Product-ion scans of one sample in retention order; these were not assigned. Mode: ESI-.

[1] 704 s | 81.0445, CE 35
81.0445 = 100
65.0133 = 19
64.0180 = 5

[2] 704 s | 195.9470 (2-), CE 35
195.9471 = 100
217.7490 = 58
182.9573 = 44
74.9925 = 39
183.4573 = 30
172.9759 = 27
208.9361 = 25
132.9834 = 23
169.0514 = 18
190.9742 = 18

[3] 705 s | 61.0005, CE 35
60.9918 = 100

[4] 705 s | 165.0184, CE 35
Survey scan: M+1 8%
121.0283 = 100
165.0186 = 12
90.9701 = 11
82.0398 = 7
149.0086 = 6
79.9561 = 4

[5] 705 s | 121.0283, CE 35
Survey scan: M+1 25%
121.0284 = 100
93.0334 = 44
65.9974 = 12
94.9918 = 9
52.9082 = 6
89.9426 = 6
63.9948 = 6

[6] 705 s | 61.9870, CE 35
61.9871 = 100
61.9951 = 18

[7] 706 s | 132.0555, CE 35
91.0290 = 100
132.0557 = 84
67.0290 = 61
74.9926 = 50
105.0447 = 31
81.0446 = 24
65.0133 = 15
93.0001 = 14
62.9757 = 6
50.0024 = 5

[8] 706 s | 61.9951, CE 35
61.9871 = 100
61.9951 = 18

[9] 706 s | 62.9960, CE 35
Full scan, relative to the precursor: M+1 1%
62.9961 = 100

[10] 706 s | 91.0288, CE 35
91.0290 = 100
74.9895 = 89
50.0024 = 19
64.0180 = 8
59.9661 = 6
59.0127 = 6
51.0193 = 5

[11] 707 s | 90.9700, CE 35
90.9701 = 100
74.9895 = 9
50.0024 = 2
59.9659 = 1

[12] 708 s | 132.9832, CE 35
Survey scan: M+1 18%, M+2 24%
132.9832 = 100
74.9926 = 8
93.0001 = 2
65.0133 = 1
106.0398 = 1
91.0288 = 1

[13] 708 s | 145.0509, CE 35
118.0400 = 100
127.0502 = 56
145.0508 = 40
101.0596 = 26
84.0441 = 21
109.0395 = 20
83.0490 = 16
128.0341 = 16
74.0236 = 14
74.9925 = 14

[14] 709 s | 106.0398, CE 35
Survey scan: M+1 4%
106.0398 = 100
65.0133 = 14
64.0180 = 11
59.9952 = 2
79.0289 = 1
103.9190 = 1

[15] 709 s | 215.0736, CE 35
215.0735 = 100
66.9648 = 22
148.9609 = 17
149.1155 = 13
65.9570 = 11
147.0999 = 9
144.0080 = 5
143.9997 = 5
93.0526 = 4
142.9964 = 4

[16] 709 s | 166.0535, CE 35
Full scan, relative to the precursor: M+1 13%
166.0536 = 100
79.9561 = 49
122.0317 = 11
80.9639 = 4
121.0284 = 2
124.0506 = 2

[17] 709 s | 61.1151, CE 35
60.9919 = 100

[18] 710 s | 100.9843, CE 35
74.9926 = 100
56.9947 = 26
58.0288 = 17
69.9299 = 9
96.9347 = 8
56.9591 = 7

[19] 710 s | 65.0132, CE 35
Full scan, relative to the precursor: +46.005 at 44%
65.0133 = 100
64.0054 = 2
64.9690 = 2

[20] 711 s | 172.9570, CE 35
132.9833 = 100
154.9465 = 68
74.9926 = 54
172.9574 = 25
90.9701 = 12
129.0547 = 9
132.0556 = 7
146.0350 = 3

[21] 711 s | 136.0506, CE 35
136.0504 = 100
95.0238 = 34
81.0445 = 33
118.0398 = 29
63.9613 = 29
133.9838 = 27
94.0399 = 27
106.0399 = 25
65.0132 = 24
77.9642 = 23

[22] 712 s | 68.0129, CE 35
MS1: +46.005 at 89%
68.0129 = 100
50.0024 = 50
65.9973 = 3

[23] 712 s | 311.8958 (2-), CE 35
250.9327 = 100
272.9287 = 59
237.9423 = 48
250.4342 = 37
272.4291 = 36
285.9189 = 33
251.4324 = 31
237.4443 = 29
246.9483 = 25
286.4186 = 23

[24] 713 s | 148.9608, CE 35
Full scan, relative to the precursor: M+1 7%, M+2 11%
148.9609 = 100
74.9926 = 55

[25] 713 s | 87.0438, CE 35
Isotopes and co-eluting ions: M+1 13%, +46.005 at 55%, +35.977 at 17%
87.0439 = 100
66.9638 = 5
72.8996 = 5

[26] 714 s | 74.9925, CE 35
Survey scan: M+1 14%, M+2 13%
74.9925 = 100

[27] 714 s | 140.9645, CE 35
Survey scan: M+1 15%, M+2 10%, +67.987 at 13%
74.9925 = 100
63.9612 = 5

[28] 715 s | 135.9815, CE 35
135.9817 = 100
109.0397 = 10
76.9902 = 9
96.0316 = 7
75.9935 = 7
106.0399 = 7
75.9859 = 7
94.0397 = 6
72.0593 = 6
64.9690 = 6

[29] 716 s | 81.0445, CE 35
81.0445 = 100
65.0133 = 19
64.0180 = 6

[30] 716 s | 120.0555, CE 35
120.0556 = 100
61.9871 = 5
65.0133 = 4
79.0288 = 3
93.0333 = 3

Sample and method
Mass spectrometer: Q Exactive
Run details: method: HILIC negative mode DDA; material: marine particulate matter on filter; setting: Puget Sound seawater, 8 m depth, summer; latitude and longitude as deposited: 48.15 N, 123.01 W; treatment: unamended control (no labelled homarine); time: 0 hours
Project: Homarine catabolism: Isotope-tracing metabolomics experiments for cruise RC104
